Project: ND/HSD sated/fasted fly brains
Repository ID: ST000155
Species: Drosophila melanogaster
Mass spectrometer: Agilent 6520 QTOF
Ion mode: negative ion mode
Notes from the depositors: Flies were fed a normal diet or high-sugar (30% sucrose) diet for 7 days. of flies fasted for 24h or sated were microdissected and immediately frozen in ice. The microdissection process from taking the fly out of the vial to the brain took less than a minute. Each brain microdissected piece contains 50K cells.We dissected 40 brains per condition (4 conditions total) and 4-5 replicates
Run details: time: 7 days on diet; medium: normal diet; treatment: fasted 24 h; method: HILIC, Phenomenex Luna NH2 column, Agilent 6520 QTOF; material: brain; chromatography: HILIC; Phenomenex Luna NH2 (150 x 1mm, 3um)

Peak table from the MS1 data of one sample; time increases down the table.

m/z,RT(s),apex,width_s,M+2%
276.928,1588,1.0e3,10,-
312.984,1588,7.8e2,13,-
637.786,1589,1.1e3,129,-
550.767,1589,7.6e2,28,-
276.881,1590,8.7e2,23,-
319.889,1590,7.3e2,23,-
270.880,1591,2.3e3,21,-
415.874,1592,1.7e3,60,-
553.823,1592,1.0e3,8,-
257.925,1594,2.3e3,72,-
288.912,1594,1.3e3,21,-
176.934,1594,1.3e3,27,-
253.022,1594,7.5e2,23,-
658.789,1595,9.4e2,76,-
354.857,1596,1.2e3,32,-
272.881,1596,1.1e3,13,-
313.902,1596,9.9e2,10,-
478.839,1596,9.3e2,35,-
314.894,1597,1.0e3,10,-
98.953,1597,9.0e2,59,-
197.043,1597,7.6e2,14,-
332.888,1598,7.0e2,5,-
612.785,1599,1.4e3,37,-
716.761,1600,7.9e2,58,-
252.923,1601,1.0e3,7,-
134.973,1601,8.7e2,45,-
581.817,1601,6.9e2,18,-
214.918,1603,2.1e3,7,-
192.906,1603,1.9e3,9,-
122.034,1603,1.8e3,71,-
254.960,1603,9.5e2,14,-
340.898,1603,7.6e2,11,-
254.908,1604,1.6e3,26,-
595.791,1604,1.1e3,14,-
399.862,1605,1.1e3,8,-
276.930,1605,8.1e2,9,-
339.899,1606,9.3e2,7,-
516.809,1606,8.1e2,22,-
596.810,1608,1.2e3,13,-
166.024,1610,1.7e3,50,-
390.870,1610,9.0e2,22,-
276.933,1610,9.0e2,8,-
312.982,1610,7.0e2,10,-
330.848,1611,1.1e3,29,-
276.879,1611,7.7e2,5,-
339.897,1612,1.3e3,87,-
212.912,1612,8.2e2,7,-
208.071,1612,7.0e2,35,-
270.884,1613,2.4e3,30,-
311.902,1613,1.7e3,8,-
314.892,1613,1.2e3,7,-
285.050,1614,8.9e2,20,-
759.775,1614,8.3e2,8,-
233.044,1614,7.9e2,9,-
734.770,1615,1.2e3,61,-
674.794,1615,7.4e2,31,-
285.097,1616,7.0e2,10,-
681.792,1617,9.9e2,53,-
252.926,1618,1.0e3,26,-
663.788,1618,9.9e2,12,-
212.916,1618,9.9e2,8,-
672.753,1618,7.0e2,45,-
430.836,1619,2.2e3,106,-
760.767,1619,1.8e3,98,-
176.933,1619,1.7e3,31,-
330.908,1619,1.3e3,38,-
339.901,1619,1.1e3,8,-
272.883,1619,1.0e3,34,-
253.022,1619,8.3e2,13,-
332.887,1619,7.6e2,8,-
656.792,1620,2.3e3,350,-
254.906,1620,1.5e3,23,-
260.920,1620,1.5e3,66,-
374.855,1620,1.2e3,39,-
295.889,1620,9.3e2,22,-
550.769,1620,7.6e2,42,-
192.903,1621,2.1e3,65,-
196.907,1621,1.8e3,31,-
596.814,1621,1.5e3,43,-
379.911,1621,1.3e3,40,-
700.798,1621,1.2e3,245,-
276.882,1621,1.0e3,23,-
595.792,1621,9.5e2,8,-
640.779,1621,8.7e2,30,-
630.798,1621,8.1e2,28,-
536.807,1622,2.5e3,422,-
594.776,1622,2.3e3,359,-
380.906,1622,2.1e3,86,-
371.868,1622,1.5e3,191,-
354.858,1622,1.4e3,35,-
138.938,1622,1.3e3,110,-
276.931,1622,1.2e3,52,-
761.767,1622,1.1e3,23,-
544.846,1622,8.8e2,73,-
559.805,1622,7.8e2,30,-
259.922,1623,2.4e3,95,-
311.905,1623,2.3e3,60,-
580.814,1623,2.2e3,283,-
490.801,1623,1.5e3,182,-
477.840,1623,1.5e3,102,-
701.799,1623,9.7e2,26,-
621.826,1623,9.5e2,52,-
543.850,1623,8.7e2,12,-
682.791,1624,1.7e3,86,-
372.866,1624,1.7e3,68,-
137.937,1624,1.6e3,70,-
612.786,1624,1.4e3,114,-
759.769,1624,1.0e3,38,-
416.269,1624,9.2e2,43,-
94.981,1624,7.4e2,14,-
214.915,1625,2.1e3,63,-
458.830,1625,2.0e3,180,-
533.812,1625,1.8e3,243,-
186.973,1625,1.4e3,11,-
314.894,1625,1.3e3,9,-
431.834,1625,9.7e2,88,-
285.046,1625,9.4e2,8,-
623.822,1625,8.4e2,60,-
332.895,1625,8.1e2,10,-
492.794,1625,7.4e2,12,-
684.785,1625,7.4e2,6,-
235.919,1625,7.1e2,11,-
225.511,1626,1.7e3,12,-
364.891,1626,1.3e3,38,-
639.785,1626,1.3e3,84,-
655.795,1626,1.2e3,56,-
313.903,1626,1.0e3,15,-
207.000,1626,8.2e2,11,-
356.994,1626,7.7e2,15,-
702.796,1626,7.1e2,36,-
236.912,1626,7.0e2,10,-
499.842,1627,1.6e3,125,-
622.823,1627,1.3e3,81,-
275.881,1627,1.1e3,47,-
381.905,1627,8.9e2,29,-
339.895,1628,1.5e3,12,-
516.798,1628,9.6e2,11,-
291.085,1628,9.4e2,17,-
114.927,1628,9.1e2,154,-
478.835,1628,8.8e2,7,-
312.983,1628,8.1e2,14,-
317.893,1628,7.9e2,46,-
838.745,1628,7.8e2,38,-
198.952,1628,7.5e2,11,-
699.798,1628,6.9e2,21,-
683.789,1629,1.0e3,95,-
340.892,1629,8.7e2,21,-
413.876,1630,1.7e3,10,-
198.956,1630,1.1e3,19,-
554.816,1630,9.9e2,127,-
235.181,1631,1.7e3,17,-
595.802,1631,1.1e3,12,-
168.963,1631,8.6e2,19,-
561.813,1631,7.8e2,7,-
439.995,1631,7.5e2,7,-
581.813,1631,7.0e2,80,-
640.784,1632,8.6e2,73,-
253.022,1632,7.6e2,4,-
193.055,1632,7.0e2,8,-
442.871,1634,1.4e3,70,-
330.912,1634,1.2e3,15,-
516.818,1635,7.9e2,17,-
477.293,1635,7.5e2,7,-
956.978,1636,8.8e2,20,-
166.023,1637,1.1e3,23,-
915.391,1637,7.5e2,10,-
343.991,1638,7.0e2,9,-
354.855,1639,1.1e3,13,-
196.905,1640,1.3e3,9,-
291.087,1640,1.1e3,22,-
914.725,1640,8.9e2,9,-
281.248,1641,1.6e3,7,-
314.902,1641,1.1e3,39,-
285.052,1641,8.7e2,19,-
225.516,1641,7.8e2,7,-
923.732,1642,2.3e3,8,-
372.871,1642,1.2e3,8,-
849.400,1642,1.0e3,10,-
314.023,1643,1.7e3,10,-
693.448,1643,1.5e3,10,-
364.887,1643,1.2e3,9,-
617.418,1643,1.2e3,9,-
293.177,1643,8.6e2,41,-
199.170,1643,7.4e2,13,-
254.907,1644,1.3e3,11,-
933.079,1644,7.8e2,9,-
929.397,1645,1.3e3,10,-
353.857,1645,1.2e3,36,-
669.445,1645,1.2e3,9,-
825.402,1645,1.1e3,11,-
933.072,1645,9.4e2,11,-
253.020,1645,8.8e2,46,-
272.880,1645,8.7e2,21,-
775.453,1646,1.8e3,10,-
235.183,1646,1.6e3,64,-
774.441,1646,8.4e2,7,-
671.466,1647,2.1e3,10,-
801.406,1647,9.3e2,6,-
749.443,1647,8.3e2,12,-
270.929,1647,7.5e2,11,-
366.885,1647,7.0e2,7,-
827.418,1648,1.7e3,10,-
931.409,1648,1.3e3,12,-
470.255,1648,9.9e2,34,-
784.515,1648,8.3e2,15,-
941.515,1649,7.6e2,24,-
1009.391,1649,7.3e2,10,64
291.085,1650,1.4e3,32,-
673.477,1650,1.3e3,12,-
786.525,1650,8.8e2,15,-
227.204,1650,7.0e2,41,-
699.496,1651,2.0e3,13,22
413.859,1651,1.7e3,18,-
829.435,1651,1.6e3,11,-
196.908,1651,1.3e3,25,-
254.906,1651,1.2e3,6,-
176.931,1651,1.2e3,52,-
644.500,1651,1.1e3,8,-
98.953,1651,9.6e2,29,-
356.995,1651,8.5e2,18,-
319.892,1651,8.3e2,10,-
550.776,1651,7.1e2,9,-
435.086,1651,7.0e2,41,-
859.531,1651,6.9e2,11,-
683.791,1651,6.9e2,65,-
855.450,1652,2.4e3,9,-
595.792,1652,9.2e2,9,-
174.059,1652,9.2e2,38,-
270.935,1652,8.0e2,11,-
475.300,1653,1.8e3,10,-
413.875,1653,1.8e3,31,-
478.838,1653,9.6e2,97,-
276.880,1653,8.6e2,38,-
543.849,1653,7.0e2,20,-
631.255,1654,1.9e3,8,-
339.898,1654,1.1e3,62,-
553.279,1655,9.0e2,7,-
413.825,1656,1.6e3,31,-
283.265,1656,1.5e3,35,-
212.915,1656,1.1e3,29,-
213.013,1657,1.6e3,13,-
597.822,1657,8.1e2,7,-
337.063,1657,7.9e2,31,-
633.265,1657,7.6e2,10,-
199.172,1657,7.5e2,16,-
635.290,1658,9.9e2,6,-
379.910,1658,9.9e2,38,-
742.540,1658,7.0e2,34,-
658.790,1659,9.2e2,55,-
637.788,1659,9.0e2,43,-
209.934,1659,8.1e2,35,-
285.096,1659,8.0e2,8,-
726.546,1659,7.9e2,8,-
657.792,1660,1.0e3,74,-
728.559,1660,9.9e2,16,-
630.794,1660,8.5e2,34,-
193.053,1660,7.0e2,14,-
287.913,1661,1.3e3,66,-
233.043,1661,9.3e2,30,-
381.906,1661,6.9e2,20,-
260.921,1662,1.2e3,39,-
442.868,1662,1.1e3,15,-
276.929,1662,7.9e2,19,-
400.859,1663,8.0e2,28,-
455.836,1664,1.8e3,167,-
330.914,1665,1.2e3,36,-
597.815,1665,7.2e2,24,-
441.872,1666,1.6e3,55,-
275.884,1666,8.2e2,8,-
595.796,1669,9.0e2,25,-
225.512,1670,9.3e2,24,-
416.268,1670,7.4e2,34,-
374.856,1670,6.9e2,16,-
313.906,1672,9.8e2,11,-
537.807,1672,9.4e2,110,-
700.797,1672,7.4e2,63,-
194.941,1673,2.0e3,10,-
174.060,1673,8.8e2,37,-
469.250,1673,8.4e2,17,-
317.892,1673,7.0e2,15,-
192.904,1674,2.0e3,83,-
255.235,1674,1.7e3,10,-
580.814,1674,1.4e3,66,-
596.815,1674,1.2e3,7,-
285.048,1674,8.7e2,21,-
134.976,1674,8.3e2,9,-
285.101,1674,8.3e2,8,-
379.907,1674,7.5e2,11,-
150.937,1675,1.0e3,73,-
551.818,1675,7.8e2,72,-
117.000,1675,7.0e2,9,-
354.857,1676,1.2e3,32,-
371.869,1676,1.0e3,30,-
314.907,1676,1.0e3,7,-
212.913,1676,8.3e2,12,-
434.972,1678,7.3e2,38,-
613.785,1678,7.3e2,105,-
734.769,1678,7.1e2,20,-
143.108,1680,1.3e3,55,-
364.891,1680,1.2e3,44,-
233.045,1680,8.3e2,10,-
270.882,1681,1.9e3,13,-
710.973,1682,1.3e3,36,-
173.078,1682,1.0e3,17,-
379.910,1682,7.8e2,27,-
194.938,1683,2.1e3,12,-
177.042,1683,8.5e2,9,-
810.462,1683,8.0e2,50,-
358.878,1684,7.7e2,11,-
330.914,1685,1.0e3,85,-
797.450,1685,7.1e2,18,-
291.083,1686,9.6e2,10,-
516.799,1686,7.9e2,5,-
313.906,1686,7.0e2,21,-
723.982,1687,1.2e3,55,-
551.824,1687,9.3e2,12,-
98.955,1687,7.6e2,17,-
710.473,1688,1.4e3,32,-
208.071,1688,1.0e3,10,-
501.837,1688,9.4e2,10,-
270.885,1689,1.7e3,5,-
212.914,1689,7.9e2,8,-
723.480,1690,1.4e3,133,-
595.785,1690,9.5e2,17,-
247.053,1690,7.4e2,7,-
655.793,1691,8.3e2,89,-
711.478,1691,7.7e2,27,-
155.061,1692,7.6e2,4,-
193.058,1692,7.1e2,11,-
194.940,1693,1.9e3,15,-
364.890,1694,1.2e3,72,-
354.854,1694,1.0e3,19,-
115.078,1694,7.7e2,50,-
431.834,1694,7.0e2,55,-
314.904,1695,1.1e3,25,-
356.995,1695,1.1e3,110,-
276.932,1695,7.9e2,21,-
374.852,1695,6.9e2,21,-
520.846,1696,1.4e3,68,-
285.098,1696,9.5e2,34,-
691.974,1696,8.0e2,31,-
209.935,1696,7.6e2,32,-
380.906,1698,1.7e3,121,-
285.049,1699,1.4e3,25,-
468.233,1699,7.0e2,9,-
168.964,1700,7.7e2,32,-
260.919,1702,9.1e2,118,-
697.468,1702,7.6e2,17,-
196.909,1702,7.6e2,12,-
413.825,1704,1.4e3,17,-
177.041,1704,7.7e2,26,-
98.952,1704,7.6e2,43,-
176.934,1704,7.2e2,8,-
208.068,1705,1.4e3,31,-
212.917,1705,6.9e2,14,-
656.796,1706,1.6e3,14,-
501.839,1707,1.1e3,127,-
595.788,1708,8.4e2,16,-
366.888,1708,7.0e2,33,-
233.048,1710,8.4e2,8,-
560.805,1710,8.1e2,76,-
253.017,1711,7.6e2,23,-
358.878,1712,1.1e3,24,-
374.849,1712,7.5e2,12,-
198.954,1712,7.2e2,6,-
186.974,1713,1.1e3,33,-
293.177,1713,7.0e2,21,-
413.874,1714,1.3e3,17,-
537.806,1714,9.2e2,46,-
596.806,1714,8.9e2,20,-
550.767,1714,7.0e2,53,-
983.996,1714,7.0e2,63,-
311.905,1715,1.3e3,48,-
372.868,1715,9.0e2,45,-
272.880,1715,7.6e2,36,-
330.917,1716,9.3e2,10,-
435.084,1717,1.7e3,27,-
723.486,1717,8.9e2,12,-
291.087,1717,8.7e2,6,-
288.912,1718,2.2e3,11,-
227.201,1720,7.9e2,51,-
379.908,1720,6.9e2,21,-
212.913,1722,7.0e2,12,-
442.874,1723,8.6e2,14,-
173.077,1724,8.0e2,34,-
193.054,1724,7.4e2,22,-
622.826,1724,7.0e2,15,-
194.939,1725,1.9e3,64,-
253.022,1725,8.2e2,7,-
595.786,1726,9.2e2,23,-
249.021,1726,7.5e2,8,-
287.915,1727,9.4e2,15,-
196.905,1728,9.4e2,11,-
537.807,1728,8.4e2,29,-
596.816,1728,7.7e2,8,-
681.790,1728,7.3e2,37,-
141.016,1729,7.0e2,12,-
209.066,1730,7.4e2,34,-
209.934,1731,8.2e2,14,-
171.139,1732,1.2e3,135,-
